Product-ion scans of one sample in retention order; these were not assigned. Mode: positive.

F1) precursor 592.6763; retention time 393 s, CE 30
{"mz_array": [65.966, 89.060, 95.086, 285.008, 298.311, 299.064, 309.326, 310.311, 532.239, 560.234, 592.676],
 "intensity_array": [1, 1, 1, 1, 1, 1, 1, 1, 1, 1, 100]}

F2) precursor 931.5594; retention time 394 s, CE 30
{"mz_array": [517.224, 561.214, 565.245, 566.252, 567.257, 575.230, 593.240, 594.244, 621.235, 622.239, 625.267, 635.251, 653.261, 654.265],
 "intensity_array": [8, 9, 100, 84, 14, 6, 28, 8, 20, 6, 7, 8, 19, 5]}

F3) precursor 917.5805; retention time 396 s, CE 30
{"mz_array": [317.209, 503.245, 521.255, 551.266, 552.273, 565.245, 579.261, 580.266, 606.249, 607.256, 635.466, 636.469, 637.472, 639.282],
 "intensity_array": [36, 37, 23, 28, 46, 69, 100, 36, 25, 55, 26, 62, 22, 53]}

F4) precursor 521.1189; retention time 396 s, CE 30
{"mz_array": [73.047, 91.058, 149.045, 167.056, 223.064, 224.065, 225.043, 226.046, 281.052, 282.053, 299.062, 300.064, 344.976, 418.995],
 "intensity_array": [10, 7, 13, 11, 62, 10, 60, 7, 24, 6, 100, 21, 10, 6]}

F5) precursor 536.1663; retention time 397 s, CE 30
{"mz_array": [73.047, 91.058, 149.045, 167.056, 225.043, 239.095, 281.052, 282.280, 299.062, 300.063, 344.976, 359.028, 415.042, 416.037],
 "intensity_array": [13, 11, 25, 28, 6, 8, 22, 22, 100, 20, 26, 13, 13, 6]}

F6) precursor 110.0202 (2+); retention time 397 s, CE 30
{"mz_array": [77.999, 86.006, 86.506, 87.004, 87.505, 89.507, 90.008, 98.512, 99.013, 99.512, 110.020, 113.964, 131.974, 154.990],
 "intensity_array": [51, 4, 6, 100, 5, 58, 4, 66, 5, 5, 52, 30, 13, 8]}

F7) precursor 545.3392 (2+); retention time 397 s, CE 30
{"mz_array": [119.086, 121.102, 131.086, 133.102, 135.117, 147.118, 149.133, 173.133, 331.135, 332.156, 333.152, 334.155, 335.259, 375.164],
 "intensity_array": [4, 8, 3, 3, 7, 4, 4, 3, 7, 7, 100, 18, 5, 5]}

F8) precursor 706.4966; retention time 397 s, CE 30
{"mz_array": [95.086, 184.074, 439.204, 495.266, 496.270, 551.329, 552.331, 607.391, 608.393],
 "intensity_array": [3, 21, 19, 100, 15, 57, 11, 11, 3]}

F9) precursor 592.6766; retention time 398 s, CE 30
{"mz_array": [65.966, 285.012, 310.312, 355.069, 516.248, 532.242, 533.252, 560.235, 592.676],
 "intensity_array": [1, 1, 1, 1, 1, 2, 1, 1, 100]}

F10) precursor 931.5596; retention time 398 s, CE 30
{"mz_array": [517.224, 561.215, 565.246, 566.252, 567.256, 575.230, 593.240, 594.244, 620.227, 621.235, 622.240, 625.267, 635.250, 653.262],
 "intensity_array": [9, 9, 100, 89, 15, 5, 29, 8, 5, 22, 7, 8, 8, 20]}

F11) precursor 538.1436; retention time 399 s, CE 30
{"mz_array": [73.047, 149.045, 167.056, 223.064, 225.043, 281.052, 281.297, 282.280, 283.283, 299.062, 299.308, 300.063, 301.060, 346.975],
 "intensity_array": [8, 10, 11, 26, 20, 10, 17, 100, 21, 51, 12, 24, 19, 8]}

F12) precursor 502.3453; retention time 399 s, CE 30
{"mz_array": [73.047, 91.058, 149.045, 167.055, 281.054, 299.062, 344.977, 345.163, 359.026, 401.225, 402.228, 457.288, 458.290, 499.897],
 "intensity_array": [3, 3, 6, 9, 5, 15, 6, 9, 3, 100, 20, 11, 2, 3]}

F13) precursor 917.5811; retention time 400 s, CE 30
{"mz_array": [317.210, 503.245, 521.255, 551.266, 552.274, 565.246, 579.261, 580.266, 606.249, 607.256, 635.466, 636.469, 637.472, 639.282],
 "intensity_array": [34, 33, 20, 28, 46, 69, 100, 37, 24, 55, 24, 57, 20, 51]}

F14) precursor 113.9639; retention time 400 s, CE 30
{"mz_array": [42.034, 43.018, 44.050, 68.050, 69.044, 69.070, 72.081, 72.937, 86.060, 86.071, 90.001, 99.006, 102.010, 113.964],
 "intensity_array": [60, 38, 100, 30, 28, 38, 39, 73, 28, 27, 51, 30, 27, 52]}

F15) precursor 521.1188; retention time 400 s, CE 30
{"mz_array": [73.047, 149.045, 167.056, 223.064, 224.065, 225.043, 226.045, 281.051, 282.054, 299.062, 300.064, 344.978, 415.040, 418.996],
 "intensity_array": [13, 16, 8, 68, 8, 54, 6, 27, 5, 100, 20, 8, 6, 8]}

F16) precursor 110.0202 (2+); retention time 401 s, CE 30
{"mz_array": [68.993, 77.999, 86.506, 87.004, 87.505, 89.507, 90.008, 98.512, 99.014, 99.512, 110.020, 113.964, 131.974, 154.991],
 "intensity_array": [4, 55, 4, 100, 6, 54, 5, 61, 5, 4, 39, 33, 12, 7]}

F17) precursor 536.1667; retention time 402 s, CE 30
{"mz_array": [73.047, 91.058, 149.045, 167.056, 239.096, 281.051, 282.280, 299.062, 300.062, 322.079, 344.977, 359.028, 367.992, 415.037],
 "intensity_array": [14, 10, 25, 23, 9, 27, 15, 100, 15, 6, 25, 12, 6, 13]}

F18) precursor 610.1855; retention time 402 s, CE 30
{"mz_array": [73.047, 91.058, 114.074, 149.045, 167.056, 221.085, 239.096, 285.010, 299.062, 355.071, 356.071, 400.987, 418.996, 497.274],
 "intensity_array": [50, 34, 16, 21, 18, 30, 44, 80, 48, 100, 21, 15, 22, 19]}

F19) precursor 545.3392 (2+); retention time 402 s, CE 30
{"mz_array": [119.086, 121.101, 131.086, 133.102, 135.117, 159.118, 329.121, 331.133, 332.155, 333.152, 334.156, 335.257, 375.162, 407.190],
 "intensity_array": [4, 9, 4, 3, 6, 3, 4, 10, 7, 100, 17, 5, 5, 3]}

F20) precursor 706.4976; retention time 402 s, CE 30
{"mz_array": [164.093, 184.074, 439.205, 440.208, 495.267, 496.270, 551.330, 552.333, 607.391, 608.397],
 "intensity_array": [3, 19, 18, 3, 100, 17, 58, 11, 14, 3]}

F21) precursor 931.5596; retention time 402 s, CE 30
{"mz_array": [517.224, 561.215, 565.246, 566.252, 567.256, 575.231, 593.240, 594.245, 620.227, 621.235, 622.240, 625.267, 635.251, 653.262],
 "intensity_array": [10, 9, 100, 85, 14, 6, 29, 8, 5, 21, 7, 8, 8, 21]}

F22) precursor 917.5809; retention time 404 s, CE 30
{"mz_array": [317.209, 503.245, 521.256, 547.234, 551.266, 552.274, 565.246, 579.261, 580.266, 606.249, 607.256, 635.466, 636.469, 639.282],
 "intensity_array": [28, 33, 22, 17, 31, 47, 70, 100, 38, 23, 53, 22, 49, 53]}

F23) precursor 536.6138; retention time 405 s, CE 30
{"mz_array": [73.047, 91.057, 149.045, 167.056, 223.064, 281.052, 282.279, 299.062, 300.062, 344.977, 345.977, 359.030, 415.037, 536.614],
 "intensity_array": [3, 3, 7, 7, 2, 6, 10, 24, 5, 6, 2, 3, 5, 100]}

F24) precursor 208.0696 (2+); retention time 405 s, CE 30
{"mz_array": [57.070, 83.061, 113.964, 124.087, 131.494, 140.499, 148.087, 151.029, 165.114, 166.098, 194.974, 217.990, 251.037, 274.052],
 "intensity_array": [100, 12, 20, 14, 16, 14, 23, 13, 90, 29, 18, 34, 63, 63]}

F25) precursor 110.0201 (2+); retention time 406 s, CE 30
{"mz_array": [77.999, 86.006, 86.506, 87.004, 87.505, 88.004, 89.507, 98.512, 99.014, 99.512, 110.020, 113.964, 131.974, 154.991],
 "intensity_array": [57, 4, 4, 100, 5, 5, 57, 59, 5, 5, 38, 32, 12, 6]}

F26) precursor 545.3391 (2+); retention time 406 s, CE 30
{"mz_array": [119.086, 121.101, 131.086, 133.102, 135.117, 147.117, 149.133, 261.222, 331.133, 332.155, 333.152, 334.156, 335.259, 375.162],
 "intensity_array": [3, 9, 3, 3, 5, 3, 3, 3, 9, 6, 100, 17, 4, 5]}

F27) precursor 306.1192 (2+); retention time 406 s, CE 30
{"mz_array": [105.034, 149.023, 193.994, 205.502, 220.955, 238.965, 251.037, 274.055, 324.980, 335.095, 351.089, 381.042, 411.125, 511.177],
 "intensity_array": [32, 49, 28, 26, 22, 23, 100, 34, 43, 43, 35, 51, 21, 22]}

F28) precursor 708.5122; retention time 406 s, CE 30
{"mz_array": [439.204, 440.208, 495.267, 496.270, 551.329, 552.333, 607.392, 608.396],
 "intensity_array": [16, 3, 100, 19, 59, 14, 17, 4]}

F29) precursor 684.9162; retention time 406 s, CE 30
{"mz_array": [73.047, 91.058, 149.045, 167.055, 221.085, 225.043, 239.095, 285.010, 299.062, 333.152, 341.018, 355.071, 359.029, 360.029],
 "intensity_array": [64, 21, 31, 12, 27, 33, 23, 30, 19, 44, 37, 28, 100, 33]}

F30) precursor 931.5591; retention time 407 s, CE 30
{"mz_array": [517.224, 561.214, 565.245, 566.252, 567.256, 593.240, 594.244, 620.227, 621.235, 622.240, 625.267, 635.251, 653.261, 654.265],
 "intensity_array": [11, 10, 100, 85, 15, 31, 10, 6, 23, 7, 8, 8, 22, 6]}

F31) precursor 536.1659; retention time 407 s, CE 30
{"mz_array": [73.047, 91.057, 149.045, 167.056, 223.064, 239.096, 281.051, 282.281, 299.062, 300.062, 344.977, 359.029, 415.038, 416.037],
 "intensity_array": [14, 12, 30, 23, 11, 7, 22, 11, 100, 20, 23, 13, 15, 6]}

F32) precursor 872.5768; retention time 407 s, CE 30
{"mz_array": [459.219, 533.255, 534.259, 535.244, 592.270, 593.275, 594.279, 595.270, 872.572],
 "intensity_array": [2, 46, 31, 7, 35, 100, 60, 13, 9]}

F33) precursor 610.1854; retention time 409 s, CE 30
{"mz_array": [73.047, 91.058, 114.074, 149.045, 167.056, 221.085, 239.095, 281.051, 285.010, 299.062, 355.071, 356.071, 418.996, 497.274],
 "intensity_array": [37, 31, 24, 16, 14, 27, 41, 12, 74, 44, 100, 19, 21, 19]}

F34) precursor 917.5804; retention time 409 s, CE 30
{"mz_array": [317.209, 503.245, 521.255, 547.233, 551.266, 552.273, 565.245, 579.261, 580.266, 606.248, 607.255, 636.469, 637.472, 639.282],
 "intensity_array": [23, 36, 23, 17, 26, 45, 70, 100, 38, 25, 53, 39, 17, 50]}

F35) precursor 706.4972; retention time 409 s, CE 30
{"mz_array": [164.094, 184.074, 439.204, 440.208, 495.267, 496.269, 551.329, 552.332, 607.391, 608.391],
 "intensity_array": [3, 9, 16, 2, 100, 15, 56, 12, 12, 3]}

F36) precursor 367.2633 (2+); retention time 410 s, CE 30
{"mz_array": [81.070, 83.086, 85.101, 95.085, 109.102, 311.169, 329.178, 339.199, 347.190, 352.195, 357.209, 380.228, 385.205, 413.242],
 "intensity_array": [37, 26, 47, 71, 33, 39, 100, 61, 21, 33, 90, 40, 38, 24]}

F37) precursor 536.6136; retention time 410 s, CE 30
{"mz_array": [73.047, 91.058, 149.045, 167.055, 239.095, 281.052, 282.054, 282.280, 299.062, 300.062, 344.977, 359.029, 415.037, 536.614],
 "intensity_array": [3, 2, 7, 6, 2, 6, 2, 9, 20, 4, 5, 3, 4, 100]}

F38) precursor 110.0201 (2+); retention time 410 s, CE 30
{"mz_array": [77.999, 86.506, 87.004, 87.505, 88.004, 89.507, 90.008, 98.512, 99.014, 99.512, 110.020, 113.964, 131.974, 154.990],
 "intensity_array": [59, 5, 100, 5, 4, 51, 4, 55, 4, 5, 32, 33, 12, 6]}

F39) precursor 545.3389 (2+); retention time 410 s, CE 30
{"mz_array": [119.086, 121.101, 131.086, 133.102, 135.117, 149.133, 261.222, 331.134, 332.154, 333.152, 334.155, 335.258, 375.161, 407.190],
 "intensity_array": [3, 8, 3, 3, 5, 4, 3, 9, 8, 100, 17, 4, 6, 3]}

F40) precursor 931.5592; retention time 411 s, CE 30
{"mz_array": [517.224, 561.215, 565.245, 566.252, 567.256, 593.240, 594.245, 620.228, 621.235, 622.239, 625.266, 635.250, 653.262, 654.265],
 "intensity_array": [10, 10, 100, 85, 14, 29, 9, 6, 23, 6, 8, 8, 21, 6]}

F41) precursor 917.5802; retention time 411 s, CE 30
{"mz_array": [317.209, 503.245, 521.255, 551.266, 552.274, 565.246, 566.248, 579.261, 580.266, 606.248, 607.256, 636.469, 637.473, 639.282],
 "intensity_array": [18, 35, 23, 30, 47, 72, 18, 100, 39, 25, 54, 28, 17, 50]}

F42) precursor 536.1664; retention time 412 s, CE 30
{"mz_array": [73.047, 91.058, 149.045, 167.056, 221.086, 223.064, 239.096, 281.052, 282.281, 299.062, 300.064, 344.978, 359.030, 415.039],
 "intensity_array": [17, 9, 32, 25, 7, 9, 8, 25, 15, 100, 16, 27, 13, 16]}

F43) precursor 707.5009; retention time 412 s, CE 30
{"mz_array": [439.204, 495.267, 496.270, 551.329, 552.333, 607.393],
 "intensity_array": [17, 100, 9, 60, 6, 16]}

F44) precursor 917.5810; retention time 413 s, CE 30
{"mz_array": [317.209, 503.245, 521.255, 551.266, 552.274, 565.246, 579.261, 580.266, 606.248, 607.256, 635.466, 636.469, 637.473, 639.282],
 "intensity_array": [26, 35, 22, 29, 48, 70, 100, 38, 24, 55, 21, 49, 18, 51]}

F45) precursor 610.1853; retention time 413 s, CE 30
{"mz_array": [73.047, 91.057, 114.073, 149.045, 167.056, 221.085, 239.095, 285.010, 299.062, 355.071, 356.071, 400.985, 418.996, 497.273],
 "intensity_array": [57, 31, 18, 22, 15, 26, 39, 77, 46, 100, 20, 17, 17, 16]}

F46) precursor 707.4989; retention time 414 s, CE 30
{"mz_array": [439.204, 495.267, 496.270, 551.329, 552.333, 607.393],
 "intensity_array": [16, 100, 11, 63, 7, 19]}

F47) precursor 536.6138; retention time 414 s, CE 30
{"mz_array": [73.047, 91.057, 149.045, 167.056, 223.065, 281.052, 281.298, 282.280, 299.062, 300.063, 344.977, 359.031, 415.038, 536.614],
 "intensity_array": [2, 2, 5, 5, 2, 4, 1, 8, 17, 4, 5, 2, 3, 100]}

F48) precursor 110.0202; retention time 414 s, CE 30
{"mz_array": [42.034, 68.993, 77.999, 86.007, 87.004, 88.004, 90.008, 96.010, 98.014, 99.014, 110.020],
 "intensity_array": [28, 3, 57, 4, 100, 4, 3, 3, 2, 4, 26]}

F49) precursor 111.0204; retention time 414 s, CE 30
{"mz_array": [42.034, 68.993, 77.999, 87.004, 88.004, 89.002, 90.008, 96.010, 97.010, 99.013, 111.020],
 "intensity_array": [28, 4, 51, 100, 13, 3, 6, 2, 2, 8, 7]}

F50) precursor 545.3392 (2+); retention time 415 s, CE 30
{"mz_array": [119.086, 121.101, 133.102, 135.117, 145.102, 261.221, 329.119, 331.133, 332.156, 333.152, 334.155, 335.161, 335.260, 375.161],
 "intensity_array": [3, 8, 3, 6, 3, 3, 3, 8, 8, 100, 21, 3, 3, 4]}

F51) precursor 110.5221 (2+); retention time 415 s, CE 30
{"mz_array": [68.993, 77.999, 87.004, 87.506, 88.004, 89.507, 90.008, 98.512, 99.014, 99.512, 110.521, 113.964, 131.974, 154.990],
 "intensity_array": [4, 69, 100, 6, 8, 52, 4, 52, 4, 7, 3, 35, 12, 5]}

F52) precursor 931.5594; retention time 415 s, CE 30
{"mz_array": [517.224, 561.215, 565.245, 566.252, 567.256, 593.240, 594.245, 620.227, 621.235, 622.240, 625.267, 635.251, 653.261, 654.264],
 "intensity_array": [11, 11, 100, 87, 14, 32, 9, 6, 25, 8, 7, 9, 24, 6]}

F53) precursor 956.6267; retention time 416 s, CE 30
{"mz_array": [618.309, 619.316, 620.319, 678.330, 679.332, 897.614, 898.617, 956.624],
 "intensity_array": [43, 100, 20, 28, 8, 63, 27, 15]}

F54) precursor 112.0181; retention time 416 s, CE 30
{"mz_array": [42.034, 69.070, 69.994, 78.999, 79.997, 88.004, 89.002, 90.001, 91.006, 97.010, 98.007, 100.012, 101.011, 112.018],
 "intensity_array": [32, 4, 3, 13, 6, 100, 50, 4, 7, 20, 14, 13, 5, 24]}

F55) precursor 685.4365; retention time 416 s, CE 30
{"mz_array": [73.047, 149.045, 221.085, 225.043, 239.096, 285.010, 341.019, 342.019, 355.071, 356.071, 359.029, 360.030, 361.027, 685.437],
 "intensity_array": [6, 3, 2, 3, 2, 2, 2, 2, 2, 2, 6, 5, 3, 100]}

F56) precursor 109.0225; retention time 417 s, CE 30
{"mz_array": [42.034, 68.993, 77.001, 77.999, 86.006, 87.004, 89.008, 96.010, 98.014, 109.022],
 "intensity_array": [26, 3, 6, 54, 10, 100, 2, 3, 4, 3]}

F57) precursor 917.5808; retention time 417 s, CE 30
{"mz_array": [317.210, 503.245, 521.255, 551.266, 552.274, 565.246, 579.261, 580.267, 606.249, 607.256, 635.466, 636.469, 637.473, 639.282],
 "intensity_array": [28, 35, 24, 30, 46, 66, 100, 37, 25, 54, 19, 46, 17, 54]}

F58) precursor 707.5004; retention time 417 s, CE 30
{"mz_array": [439.204, 495.266, 496.270, 551.329, 552.333, 607.392, 608.396],
 "intensity_array": [16, 100, 10, 61, 7, 18, 2]}

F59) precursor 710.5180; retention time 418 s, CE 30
{"mz_array": [384.144, 439.205, 440.207, 441.213, 495.267, 496.270, 497.273, 498.279, 551.330, 552.333, 553.336, 554.339, 608.395, 609.398],
 "intensity_array": [2, 11, 18, 5, 39, 100, 44, 4, 14, 56, 32, 3, 13, 11]}

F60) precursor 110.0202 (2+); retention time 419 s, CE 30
{"mz_array": [77.999, 86.506, 87.004, 87.505, 88.004, 89.507, 90.008, 98.512, 99.014, 99.512, 110.020, 113.964, 131.974, 154.991],
 "intensity_array": [64, 4, 100, 5, 5, 60, 4, 58, 5, 5, 33, 34, 13, 6]}

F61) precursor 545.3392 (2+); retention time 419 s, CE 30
{"mz_array": [119.086, 121.101, 131.086, 135.117, 149.133, 159.117, 261.221, 331.134, 332.154, 333.152, 334.155, 335.259, 374.179, 375.164],
 "intensity_array": [4, 9, 3, 5, 3, 3, 4, 8, 6, 100, 19, 4, 3, 5]}

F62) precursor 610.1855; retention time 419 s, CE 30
{"mz_array": [73.047, 91.058, 114.073, 149.045, 167.056, 221.085, 239.095, 285.010, 299.062, 355.071, 356.071, 418.996, 497.273, 531.239],
 "intensity_array": [52, 34, 20, 21, 18, 29, 42, 81, 51, 100, 21, 20, 16, 16]}

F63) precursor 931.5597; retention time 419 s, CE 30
{"mz_array": [517.224, 561.214, 565.246, 566.252, 567.257, 593.240, 594.244, 620.227, 621.235, 622.240, 625.267, 635.251, 653.262, 654.264],
 "intensity_array": [11, 11, 100, 87, 15, 31, 10, 7, 26, 8, 8, 8, 24, 6]}

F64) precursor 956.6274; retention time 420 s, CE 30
{"mz_array": [618.309, 619.316, 620.320, 678.330, 679.332, 897.615, 898.619, 956.624],
 "intensity_array": [44, 100, 22, 27, 8, 66, 26, 15]}

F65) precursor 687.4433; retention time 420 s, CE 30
{"mz_array": [73.047, 91.058, 114.074, 149.045, 167.056, 225.042, 239.095, 343.017, 357.069, 359.028, 360.030, 361.027, 362.028, 687.443],
 "intensity_array": [13, 6, 5, 5, 4, 4, 4, 4, 4, 7, 11, 15, 10, 100]}

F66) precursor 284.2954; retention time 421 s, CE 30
{"mz_array": [116.107, 284.295],
 "intensity_array": [1, 100]}

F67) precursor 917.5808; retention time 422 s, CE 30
{"mz_array": [317.210, 503.246, 521.255, 547.236, 551.267, 552.274, 565.246, 566.249, 579.262, 580.266, 606.249, 607.256, 636.470, 639.283],
 "intensity_array": [19, 35, 23, 17, 29, 47, 71, 15, 100, 39, 22, 55, 33, 52]}

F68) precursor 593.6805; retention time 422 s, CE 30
{"mz_array": [65.966, 66.077, 73.047, 95.086, 284.330, 285.011, 310.312, 533.247, 561.244, 593.680],
 "intensity_array": [4, 1, 1, 1, 1, 1, 2, 1, 1, 100]}

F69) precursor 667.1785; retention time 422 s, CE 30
{"mz_array": [73.047, 115.087, 341.019, 359.029, 440.207, 441.211, 442.213, 496.270, 497.274, 498.276, 499.280, 551.504, 553.338, 554.340],
 "intensity_array": [16, 13, 9, 27, 17, 36, 33, 33, 91, 100, 12, 9, 15, 30]}

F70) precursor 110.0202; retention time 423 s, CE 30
{"mz_array": [42.034, 68.993, 77.001, 77.999, 86.007, 87.004, 88.004, 90.008, 96.010, 98.014, 99.014, 110.020],
 "intensity_array": [29, 4, 2, 63, 3, 100, 6, 4, 2, 2, 4, 33]}

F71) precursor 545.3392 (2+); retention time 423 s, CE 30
{"mz_array": [119.085, 121.101, 131.086, 133.101, 135.117, 149.133, 261.221, 331.134, 332.156, 333.152, 334.155, 335.258, 374.176, 375.164],
 "intensity_array": [5, 9, 3, 4, 5, 3, 3, 9, 8, 100, 18, 4, 3, 5]}

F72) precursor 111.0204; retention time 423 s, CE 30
{"mz_array": [42.034, 68.994, 77.999, 78.999, 87.004, 88.004, 89.002, 90.008, 96.010, 97.010, 99.013, 111.020],
 "intensity_array": [28, 3, 54, 2, 100, 15, 4, 6, 3, 3, 7, 9]}

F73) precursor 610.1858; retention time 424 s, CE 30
{"mz_array": [73.047, 91.058, 114.074, 149.045, 167.056, 221.085, 239.096, 285.010, 299.062, 355.071, 356.071, 400.985, 418.996, 497.273],
 "intensity_array": [51, 32, 19, 21, 18, 27, 41, 75, 43, 100, 19, 15, 18, 15]}

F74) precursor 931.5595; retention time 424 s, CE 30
{"mz_array": [517.224, 561.215, 565.246, 566.252, 567.256, 593.240, 594.245, 620.228, 621.235, 622.240, 625.267, 635.251, 653.261, 654.265],
 "intensity_array": [12, 11, 100, 85, 14, 32, 10, 7, 26, 8, 8, 9, 25, 6]}

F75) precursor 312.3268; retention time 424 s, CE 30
{"mz_array": [57.070, 312.327],
 "intensity_array": [1, 100]}

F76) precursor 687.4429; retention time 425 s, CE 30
{"mz_array": [73.047, 91.058, 114.074, 149.045, 167.056, 221.085, 225.043, 287.008, 357.069, 359.028, 360.030, 361.027, 362.027, 687.443],
 "intensity_array": [12, 7, 4, 4, 4, 4, 5, 4, 4, 8, 11, 15, 10, 100]}

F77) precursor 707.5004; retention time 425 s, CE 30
{"mz_array": [439.204, 495.267, 496.270, 551.329, 552.332, 607.392, 608.393],
 "intensity_array": [16, 100, 11, 61, 8, 18, 2]}

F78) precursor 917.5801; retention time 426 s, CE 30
{"mz_array": [317.209, 503.245, 521.256, 551.267, 552.274, 565.246, 566.249, 579.261, 580.266, 606.248, 607.256, 635.466, 636.469, 639.282],
 "intensity_array": [25, 34, 22, 33, 50, 70, 18, 100, 38, 25, 56, 19, 45, 56]}

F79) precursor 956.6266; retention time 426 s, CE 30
{"mz_array": [618.309, 619.316, 620.320, 678.331, 679.334, 897.615, 898.617],
 "intensity_array": [42, 100, 21, 28, 7, 62, 27]}

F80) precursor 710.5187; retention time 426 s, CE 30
{"mz_array": [439.205, 440.208, 441.208, 495.267, 496.270, 497.273, 498.277, 551.330, 552.334, 553.336, 554.339, 607.391, 608.393, 609.398],
 "intensity_array": [10, 16, 6, 38, 100, 41, 4, 15, 55, 31, 3, 2, 15, 11]}

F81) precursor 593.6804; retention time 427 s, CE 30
{"mz_array": [65.961, 65.966, 66.077, 73.047, 91.057, 95.085, 284.330, 285.011, 299.061, 310.312, 355.071, 533.249, 561.244, 593.680],
 "intensity_array": [1, 4, 1, 1, 1, 1, 1, 1, 1, 2, 1, 2, 1, 100]}

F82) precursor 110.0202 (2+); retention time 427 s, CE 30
{"mz_array": [77.999, 86.007, 87.004, 87.505, 88.004, 89.507, 90.008, 98.512, 99.013, 99.512, 110.020, 113.964, 131.975, 154.991],
 "intensity_array": [62, 4, 100, 5, 5, 61, 5, 58, 4, 5, 38, 35, 13, 7]}

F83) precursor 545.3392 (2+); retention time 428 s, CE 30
{"mz_array": [119.086, 121.102, 131.086, 133.101, 135.117, 145.101, 261.222, 331.134, 332.155, 333.152, 334.155, 335.159, 335.259, 375.162],
 "intensity_array": [3, 9, 3, 3, 6, 3, 3, 9, 7, 100, 21, 3, 4, 5]}

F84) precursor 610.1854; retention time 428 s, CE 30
{"mz_array": [73.047, 91.058, 114.074, 149.045, 221.085, 239.096, 285.010, 299.063, 355.071, 356.071, 400.985, 418.996, 497.273, 531.240],
 "intensity_array": [52, 29, 19, 21, 29, 42, 77, 46, 100, 20, 17, 17, 16, 17]}

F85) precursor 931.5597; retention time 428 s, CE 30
{"mz_array": [517.224, 561.215, 565.246, 566.252, 567.256, 593.240, 594.245, 620.228, 621.235, 622.240, 625.267, 635.252, 653.262, 654.265],
 "intensity_array": [12, 11, 100, 85, 14, 33, 10, 7, 26, 8, 8, 8, 24, 7]}

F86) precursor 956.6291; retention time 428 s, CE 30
{"mz_array": [618.309, 619.316, 620.320, 678.331, 679.334, 897.615, 898.618],
 "intensity_array": [44, 100, 21, 26, 8, 64, 27]}

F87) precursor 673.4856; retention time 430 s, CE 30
{"mz_array": [81.070, 89.060, 95.085, 109.101, 443.361, 489.367, 514.401, 530.394, 560.404, 561.408, 575.504, 643.479, 644.482, 673.489],
 "intensity_array": [3, 3, 4, 2, 3, 10, 4, 12, 90, 17, 2, 15, 3, 100]}

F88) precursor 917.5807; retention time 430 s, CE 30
{"mz_array": [317.210, 503.245, 521.256, 547.235, 551.266, 552.274, 565.246, 579.261, 580.266, 606.249, 607.256, 635.466, 636.469, 639.282],
 "intensity_array": [27, 36, 23, 17, 32, 47, 70, 100, 39, 25, 56, 20, 50, 53]}

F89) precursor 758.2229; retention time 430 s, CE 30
{"mz_array": [91.058, 149.045, 167.056, 184.074, 225.043, 239.097, 285.010, 299.062, 300.063, 301.060, 355.072, 359.030, 360.030, 361.027],
 "intensity_array": [18, 29, 20, 100, 22, 16, 16, 62, 30, 18, 16, 34, 21, 17]}

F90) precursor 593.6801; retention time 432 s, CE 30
{"mz_array": [65.966, 66.077, 73.047, 285.010, 310.311, 355.070, 487.238, 517.236, 533.248, 561.238, 593.680],
 "intensity_array": [4, 1, 1, 1, 2, 1, 1, 1, 2, 1, 100]}

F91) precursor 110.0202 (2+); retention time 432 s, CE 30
{"mz_array": [77.999, 86.506, 87.004, 87.505, 88.004, 89.507, 90.008, 98.512, 99.013, 99.512, 110.020, 113.964, 131.974, 154.990],
 "intensity_array": [62, 4, 100, 5, 5, 57, 4, 59, 5, 5, 39, 32, 12, 6]}

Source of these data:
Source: Thermus thermophilus
Instrument: Thermo Orbitrap Exploris 120
Method: positive ion mode
Strain: isolate AR1
Treatment: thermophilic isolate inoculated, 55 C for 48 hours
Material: sterilized milk culture
Group: thermophile
This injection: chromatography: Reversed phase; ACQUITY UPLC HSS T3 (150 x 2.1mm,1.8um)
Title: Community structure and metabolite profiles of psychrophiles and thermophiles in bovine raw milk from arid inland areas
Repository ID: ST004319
